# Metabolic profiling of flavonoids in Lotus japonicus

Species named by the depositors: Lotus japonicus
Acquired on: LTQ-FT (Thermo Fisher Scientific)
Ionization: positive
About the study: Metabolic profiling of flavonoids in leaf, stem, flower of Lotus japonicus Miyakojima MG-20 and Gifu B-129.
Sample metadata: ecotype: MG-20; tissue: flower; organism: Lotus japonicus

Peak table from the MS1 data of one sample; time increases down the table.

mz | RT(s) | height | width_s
250.2101 | 1157 | 3.4e4 | 4
379.0376 | 1158 | 2.2e4 | 5
1118.7215 | 1159 | 8.1e4 | 33
1140.6531 | 1159 | 6.2e4 | 15
347.1324 | 1159 | 3.5e4 | 3
342.1744 | 1159 | 2.8e4 | 4
816.9845 | 1160 | 2.7e4 | 11
814.9873 | 1160 | 2.6e4 | 12
266.2323 | 1160 | 2.4e4 | 12
408.1512 | 1160 | 2.8e4 | 3
1139.6514 | 1161 | 1.0e5 | 14
551.3518 | 1166 | 6.4e4 | 3
518.1940 | 1167 | 1.8e4 | 6
811.9172 | 1168 | 2.9e4 | 3
278.1420 | 1168 | 4.1e4 | 5
501.2051 | 1168 | 2.0e4 | 7
377.0383 | 1169 | 4.3e4 | 4
269.0946 | 1169 | 2.9e4 | 7
400.6504 | 1169 | 2.2e4 | 12
867.2128 | 1170 | 4.5e4 | 7
261.1159 | 1170 | 3.2e4 | 5
421.6208 | 1170 | 2.5e4 | 9
270.6008 | 1170 | 2.5e4 | 5
392.1661 | 1171 | 4.2e4 | 8
259.6086 | 1171 | 4.1e4 | 3
269.0960 | 1171 | 3.8e4 | 5
249.2059 | 1171 | 2.8e4 | 4
563.1824 | 1171 | 2.0e4 | 6
409.1406 | 1171 | 1.9e4 | 7
278.1425 | 1172 | 7.7e4 | 5
283.0979 | 1172 | 4.3e4 | 10
552.1725 | 1172 | 3.0e4 | 9
270.5984 | 1172 | 2.3e4 | 12
521.2229 | 1172 | 1.8e4 | 4
557.1740 | 1174 | 4.3e4 | 25
542.2034 | 1174 | 1.0e5 | 26
269.0956 | 1174 | 3.8e4 | 5
550.8493 | 1175 | 3.8e4 | 7
551.1731 | 1175 | 6.8e4 | 24
530.7044 | 1175 | 6.2e4 | 26
423.1689 | 1176 | 5.4e4 | 15
675.7300 | 1176 | 4.5e4 | 10
439.1920 | 1177 | 7.2e4 | 14
668.2466 | 1177 | 3.4e4 | 14
269.3468 | 1177 | 2.1e4 | 11
550.1749 | 1178 | 8.7e4 | 25
425.1917 | 1178 | 5.0e4 | 24
619.2195 | 1178 | 4.6e4 | 6
551.6750 | 1178 | 3.7e4 | 20
843.3224 | 1178 | 2.0e4 | 5
211.0820 | 1178 | 2.0e4 | 16
543.1760 | 1178 | 1.8e4 | 5
681.2706 | 1179 | 2.9e4 | 9
211.0830 | 1179 | 2.0e4 | 13
260.1074 | 1179 | 1.9e4 | 6
283.0979 | 1180 | 4.2e4 | 5
269.0956 | 1180 | 3.9e4 | 5
269.3473 | 1180 | 2.4e4 | 7
739.1982 | 1180 | 1.8e4 | 12
270.6001 | 1181 | 3.3e4 | 15
259.6092 | 1182 | 1.1e5 | 5
539.1949 | 1182 | 9.7e4 | 25
408.6389 | 1182 | 5.5e4 | 26
1124.6366 | 1182 | 8.9e4 | 4
417.1269 | 1183 | 2.9e4 | 23
444.1472 | 1183 | 2.7e4 | 7
299.0719 | 1183 | 2.4e4 | 21
400.6493 | 1183 | 2.1e4 | 4
539.6961 | 1183 | 2.0e4 | 11
1101.6521 | 1183 | 1.7e4 | 7
530.2029 | 1184 | 8.5e4 | 26
667.7443 | 1184 | 5.7e4 | 23
392.1661 | 1184 | 4.8e4 | 10
270.6005 | 1184 | 3.2e4 | 13
249.2057 | 1184 | 2.6e4 | 4
541.1909 | 1185 | 5.9e4 | 11
269.0959 | 1185 | 4.7e4 | 5
581.1404 | 1185 | 2.0e4 | 6
552.1722 | 1187 | 3.7e4 | 8
416.6251 | 1188 | 8.0e4 | 25
421.6206 | 1188 | 3.1e4 | 11
420.6223 | 1189 | 5.4e4 | 15
545.6740 | 1189 | 3.3e4 | 15
538.6837 | 1189 | 3.1e4 | 6
543.1760 | 1189 | 2.1e4 | 5
269.3470 | 1189 | 2.1e4 | 5
563.1833 | 1189 | 2.0e4 | 10
572.1297 | 1192 | 2.0e4 | 12
400.6522 | 1192 | 8.6e4 | 3
249.2058 | 1193 | 2.6e4 | 7
259.6097 | 1193 | 2.0e4 | 3
1101.6567 | 1194 | 2.8e4 | 5
266.2323 | 1196 | 2.1e4 | 6
299.0737 | 1197 | 4.2e4 | 3
436.1383 | 1198 | 2.0e4 | 3
266.2324 | 1199 | 1.7e4 | 3
249.2058 | 1201 | 2.6e4 | 7
561.8316 | 1201 | 1.8e4 | 18
1126.6860 | 1203 | 4.4e4 | 18
266.2324 | 1204 | 1.8e4 | 7
380.0307 | 1204 | 5.8e4 | 3
298.0684 | 1206 | 2.5e4 | 4
283.0970 | 1207 | 4.6e4 | 3
249.2058 | 1207 | 2.7e4 | 5
376.0378 | 1208 | 5.2e4 | 6
446.1630 | 1209 | 1.8e4 | 9
266.2323 | 1209 | 1.8e4 | 4
441.2077 | 1210 | 2.8e4 | 10
298.0684 | 1210 | 1.9e4 | 5
376.0378 | 1212 | 5.5e4 | 5
378.0349 | 1215 | 5.1e4 | 12
249.2059 | 1215 | 2.4e4 | 7
298.0685 | 1216 | 2.1e4 | 6
376.0379 | 1217 | 5.2e4 | 7
282.0945 | 1217 | 2.7e4 | 5
266.2324 | 1219 | 2.2e4 | 7
810.3901 | 1223 | 4.9e4 | 3
376.0378 | 1224 | 5.1e4 | 7
282.0946 | 1226 | 2.5e4 | 8
266.2323 | 1226 | 2.1e4 | 5
249.2057 | 1227 | 2.6e4 | 5
1140.6046 | 1228 | 5.6e4 | 5
224.1854 | 1229 | 9.2e4 | 4
1119.6895 | 1229 | 3.6e4 | 3
380.0320 | 1229 | 1.6e4 | 9
376.0378 | 1230 | 4.5e4 | 8
611.2903 | 1231 | 3.1e4 | 3
249.2058 | 1232 | 2.9e4 | 5
282.0946 | 1233 | 2.2e4 | 7
249.2058 | 1235 | 2.4e4 | 3
277.1392 | 1237 | 5.7e4 | 8
378.0349 | 1237 | 5.1e4 | 24
266.2323 | 1237 | 2.0e4 | 7
818.9814 | 1237 | 1.9e4 | 64
380.0319 | 1238 | 1.7e4 | 5
1103.6667 | 1239 | 2.0e4 | 3
271.1861 | 1240 | 1.1e5 | 3
377.0382 | 1241 | 5.1e4 | 3
277.1392 | 1242 | 5.0e4 | 26
266.2323 | 1242 | 1.9e4 | 8
249.2058 | 1244 | 2.8e4 | 5
282.0945 | 1244 | 2.0e4 | 4
376.0378 | 1246 | 4.6e4 | 8
298.0686 | 1248 | 1.9e4 | 14
377.0430 | 1248 | 4.1e4 | 3
249.2058 | 1249 | 2.7e4 | 4
282.0946 | 1249 | 1.9e4 | 6
266.2324 | 1251 | 2.4e4 | 7
376.0379 | 1253 | 5.2e4 | 28
378.0348 | 1253 | 5.1e4 | 5
282.0945 | 1253 | 1.9e4 | 7
249.2058 | 1254 | 2.7e4 | 5
380.0320 | 1255 | 1.8e4 | 19
446.1630 | 1256 | 2.6e4 | 10
441.2078 | 1256 | 2.4e4 | 9
814.9871 | 1257 | 3.3e4 | 100
266.2324 | 1257 | 2.4e4 | 8
561.8317 | 1257 | 2.1e4 | 48
378.0348 | 1258 | 5.0e4 | 8
611.2853 | 1259 | 2.4e4 | 5
811.3908 | 1260 | 2.1e4 | 4
455.1869 | 1260 | 2.0e4 | 12
816.9843 | 1261 | 3.7e4 | 102
540.9429 | 1262 | 3.9e4 | 5
249.2058 | 1262 | 2.7e4 | 8
595.1443 | 1264 | 3.3e4 | 14
378.0349 | 1265 | 5.0e4 | 10
249.2058 | 1267 | 2.7e4 | 8
266.2323 | 1268 | 2.3e4 | 7
379.0387 | 1271 | 3.3e4 | 3
810.3972 | 1272 | 6.9e4 | 3
287.1620 | 1273 | 2.8e4 | 3
439.1921 | 1273 | 2.0e4 | 11
249.2058 | 1274 | 2.6e4 | 4
266.2324 | 1274 | 2.4e4 | 5
377.0379 | 1277 | 7.3e4 | 3
376.0377 | 1278 | 4.6e4 | 5
378.0348 | 1278 | 4.5e4 | 8
266.2323 | 1278 | 2.0e4 | 4
540.9449 | 1279 | 1.8e4 | 4
298.0704 | 1282 | 3.2e4 | 3
378.0349 | 1283 | 4.7e4 | 7
249.2058 | 1286 | 2.8e4 | 13
266.2324 | 1286 | 2.1e4 | 8
207.1592 | 1287 | 1.2e5 | 3
1140.6155 | 1288 | 3.6e4 | 5
379.0374 | 1291 | 3.3e4 | 3
287.1630 | 1291 | 2.2e4 | 2
266.2324 | 1293 | 2.3e4 | 6
379.8918 | 1294 | 4.9e4 | 3
249.2058 | 1295 | 3.1e4 | 4
378.0349 | 1297 | 5.8e4 | 11
266.2324 | 1299 | 2.4e4 | 5
360.1467 | 1299 | 2.5e4 | 2
1140.6538 | 1299 | 1.1e5 | 114
249.2057 | 1299 | 2.7e4 | 3
570.3260 | 1299 | 1.7e4 | 22
811.9189 | 1300 | 2.4e4 | 9
550.8482 | 1300 | 1.9e4 | 49
380.0327 | 1301 | 7.4e4 | 3
298.0685 | 1301 | 1.9e4 | 4
378.0349 | 1301 | 6.1e4 | 10
561.8316 | 1301 | 1.9e4 | 51
1141.6573 | 1302 | 3.6e4 | 143
569.8263 | 1302 | 1.6e4 | 135
376.0378 | 1303 | 6.5e4 | 7
278.1448 | 1304 | 5.3e4 | 3
266.2324 | 1304 | 3.1e4 | 3
559.3616 | 1304 | 2.3e4 | 8
1101.6544 | 1304 | 2.2e4 | 12
277.1393 | 1305 | 1.1e5 | 7
1159.7478 | 1305 | 9.8e4 | 4
249.2059 | 1306 | 2.7e4 | 9
266.2324 | 1307 | 2.1e4 | 5
1119.6841 | 1308 | 3.5e4 | 2
379.0361 | 1310 | 5.5e4 | 3
377.0401 | 1312 | 5.0e4 | 3
376.0378 | 1313 | 5.1e4 | 6
249.2057 | 1313 | 2.9e4 | 7
266.2324 | 1313 | 2.2e4 | 8
298.0686 | 1316 | 2.9e4 | 2
365.1041 | 1318 | 2.8e4 | 3
609.2667 | 1319 | 1.1e5 | 3
377.0399 | 1320 | 2.1e4 | 5
376.0378 | 1320 | 4.9e4 | 14
370.2945 | 1320 | 3.2e4 | 4
277.1391 | 1320 | 3.2e4 | 3
378.0348 | 1321 | 5.2e4 | 6
805.2029 | 1322 | 3.5e4 | 8
271.1869 | 1323 | 7.7e4 | 4
328.2481 | 1323 | 2.6e4 | 16
378.0349 | 1324 | 4.8e4 | 21
381.2016 | 1324 | 1.9e4 | 7
1224.7903 | 1325 | 2.9e4 | 15
271.1875 | 1326 | 6.5e4 | 5
277.1392 | 1327 | 2.4e4 | 11
1222.7832 | 1328 | 9.1e4 | 17
370.2950 | 1328 | 8.7e4 | 12
609.2712 | 1328 | 9.9e4 | 4
516.1756 | 1330 | 3.9e4 | 10
810.3978 | 1330 | 5.7e4 | 3
250.2075 | 1331 | 4.3e4 | 3
376.0377 | 1331 | 4.6e4 | 5
381.2019 | 1331 | 1.9e4 | 4
379.8800 | 1334 | 6.3e4 | 2
379.0408 | 1335 | 5.1e4 | 3
249.2058 | 1335 | 2.5e4 | 5
385.1465 | 1339 | 2.6e4 | 5
401.1206 | 1340 | 5.4e4 | 11
249.2058 | 1341 | 2.8e4 | 6
1140.6026 | 1341 | 5.2e4 | 4
380.1913 | 1342 | 2.8e4 | 7
747.3043 | 1342 | 2.1e4 | 9
609.2643 | 1342 | 1.2e5 | 3
277.1391 | 1345 | 2.4e4 | 4
380.0339 | 1345 | 1.0e5 | 4
385.1453 | 1346 | 1.0e5 | 4
1103.6681 | 1346 | 2.1e4 | 2
249.2059 | 1346 | 2.9e4 | 6
277.1392 | 1347 | 2.5e4 | 3
266.2324 | 1347 | 1.9e4 | 17
261.1142 | 1348 | 7.9e4 | 3
551.3364 | 1349 | 2.7e4 | 5
249.2058 | 1350 | 2.4e4 | 5
561.8316 | 1350 | 2.1e4 | 50
611.2902 | 1351 | 4.0e4 | 3
280.1579 | 1351 | 2.4e4 | 3
609.2675 | 1352 | 1.2e5 | 3
543.2113 | 1352 | 8.5e4 | 4
261.1141 | 1352 | 6.5e4 | 4
573.2501 | 1352 | 1.8e4 | 10
811.9188 | 1352 | 1.7e4 | 12
378.0349 | 1353 | 4.7e4 | 18
285.1134 | 1353 | 2.8e4 | 6
541.7170 | 1353 | 1.6e4 | 4
419.6484 | 1354 | 3.7e4 | 6
271.1105 | 1354 | 2.7e4 | 15
549.2110 | 1355 | 2.6e4 | 5
275.1048 | 1355 | 1.9e4 | 15
325.1365 | 1356 | 3.7e4 | 7
302.0822 | 1356 | 1.9e4 | 7
414.1369 | 1357 | 8.4e4 | 11
271.1117 | 1357 | 2.8e4 | 6
249.2058 | 1357 | 2.2e4 | 6
543.7273 | 1357 | 1.7e4 | 11
556.2038 | 1358 | 4.5e4 | 23
272.6134 | 1358 | 2.1e4 | 6
551.7075 | 1358 | 2.0e4 | 7
550.7109 | 1359 | 1.1e5 | 26
409.1815 | 1359 | 6.0e4 | 10
325.1368 | 1359 | 4.7e4 | 4
674.2887 | 1359 | 4.0e4 | 6
336.3921 | 1359 | 3.0e4 | 8
336.6430 | 1359 | 2.5e4 | 5
325.1127 | 1359 | 2.3e4 | 6
524.2083 | 1359 | 1.9e4 | 7
665.2967 | 1359 | 4.8e4 | 9
576.1610 | 1359 | 4.3e4 | 27
430.1109 | 1359 | 3.7e4 | 10
684.7669 | 1359 | 3.5e4 | 14
424.6441 | 1359 | 1.8e4 | 10
260.1127 | 1360 | 5.1e4 | 11
551.2121 | 1360 | 3.2e4 | 12
549.2116 | 1360 | 2.1e4 | 4
702.1944 | 1360 | 2.1e4 | 5
609.2682 | 1360 | 1.9e4 | 9
545.2224 | 1361 | 7.4e4 | 13
272.6158 | 1361 | 4.6e4 | 14
541.2796 | 1361 | 2.8e4 | 15
547.2378 | 1361 | 2.4e4 | 10
304.6404 | 1361 | 1.8e4 | 13
262.1261 | 1362 | 4.1e4 | 7
325.1368 | 1363 | 4.1e4 | 6
301.0876 | 1363 | 3.6e4 | 14
546.2236 | 1363 | 1.7e4 | 5
534.2343 | 1364 | 9.6e4 | 25
561.2055 | 1364 | 8.7e4 | 18
554.7081 | 1364 | 8.1e4 | 22
543.2263 | 1364 | 6.3e4 | 24
803.3439 | 1364 | 4.1e4 | 7
394.1819 | 1364 | 4.1e4 | 10
271.1116 | 1364 | 3.0e4 | 12
423.6457 | 1364 | 2.6e4 | 20
249.2058 | 1364 | 2.5e4 | 9
543.2406 | 1364 | 1.8e4 | 5
899.2027 | 1364 | 1.7e4 | 18
680.7697 | 1365 | 4.6e4 | 20
303.1547 | 1365 | 1.9e4 | 14
551.7082 | 1365 | 1.8e4 | 8
336.6438 | 1365 | 1.8e4 | 13
554.2063 | 1367 | 1.0e5 | 25
664.7950 | 1367 | 6.3e4 | 19
542.2139 | 1367 | 4.8e4 | 17
411.6623 | 1367 | 4.2e4 | 6
808.3283 | 1367 | 2.2e4 | 17
681.7673 | 1367 | 4.5e4 | 3
942.4318 | 1368 | 2.3e4 | 4
811.1904 | 1368 | 2.2e4 | 7
378.0347 | 1368 | 9.3e4 | 8
280.1583 | 1369 | 6.3e4 | 4
567.2135 | 1369 | 1.6e4 | 28
420.1532 | 1369 | 4.9e4 | 3
325.1369 | 1369 | 3.0e4 | 6
336.3921 | 1369 | 2.0e4 | 6
535.2376 | 1370 | 1.7e4 | 4
707.2840 | 1371 | 2.7e4 | 9
672.7684 | 1371 | 1.9e4 | 6
411.6629 | 1372 | 7.5e4 | 8
685.3023 | 1372 | 3.4e4 | 8
249.2059 | 1372 | 2.4e4 | 8
551.2128 | 1372 | 2.1e4 | 5
462.1371 | 1372 | 2.1e4 | 10
753.8100 | 1372 | 2.0e4 | 8
556.2348 | 1372 | 1.6e4 | 9
541.2152 | 1373 | 2.0e4 | 6
534.7357 | 1374 | 8.5e4 | 24
419.6506 | 1374 | 6.9e4 | 3
562.8426 | 1374 | 2.0e4 | 15
441.2078 | 1374 | 5.2e4 | 23
623.2497 | 1374 | 3.6e4 | 10
631.2357 | 1374 | 2.3e4 | 6
304.6405 | 1374 | 2.1e4 | 7
446.1642 | 1375 | 1.1e5 | 3
280.1582 | 1377 | 2.6e4 | 8
249.2058 | 1378 | 2.8e4 | 5
534.7358 | 1378 | 1.8e4 | 6
376.0379 | 1379 | 5.5e4 | 19
266.2324 | 1379 | 1.8e4 | 8
262.1283 | 1379 | 3.0e4 | 3
582.7196 | 1380 | 2.6e4 | 6
562.3330 | 1380 | 1.8e4 | 12
378.0349 | 1380 | 4.5e4 | 4
475.1700 | 1381 | 4.3e4 | 3
300.0842 | 1381 | 4.0e4 | 5
277.1393 | 1382 | 2.0e4 | 6
562.8442 | 1382 | 1.6e4 | 7
474.1730 | 1383 | 9.0e4 | 11
298.0679 | 1384 | 5.2e4 | 3
550.8489 | 1384 | 4.7e4 | 3
812.1912 | 1385 | 2.5e4 | 6
277.1391 | 1385 | 1.9e4 | 6
812.9908 | 1386 | 1.8e4 | 39
266.2324 | 1386 | 1.9e4 | 3
827.1637 | 1387 | 1.7e4 | 10
411.6609 | 1388 | 7.1e4 | 3
365.1046 | 1388 | 1.8e4 | 5
811.1897 | 1388 | 4.3e4 | 8
249.2058 | 1388 | 3.1e4 | 7
394.6046 | 1388 | 2.0e4 | 6
346.1340 | 1388 | 3.1e4 | 2
284.1103 | 1389 | 4.5e4 | 10
561.8317 | 1389 | 1.8e4 | 44
675.2024 | 1389 | 1.8e4 | 7
1141.6539 | 1389 | 8.0e4 | 4
266.2324 | 1391 | 2.0e4 | 5
262.1283 | 1393 | 2.5e4 | 9
380.0320 | 1393 | 1.9e4 | 30
377.0429 | 1394 | 4.2e4 | 3
298.0667 | 1395 | 3.0e4 | 3
300.0841 | 1395 | 2.9e4 | 5
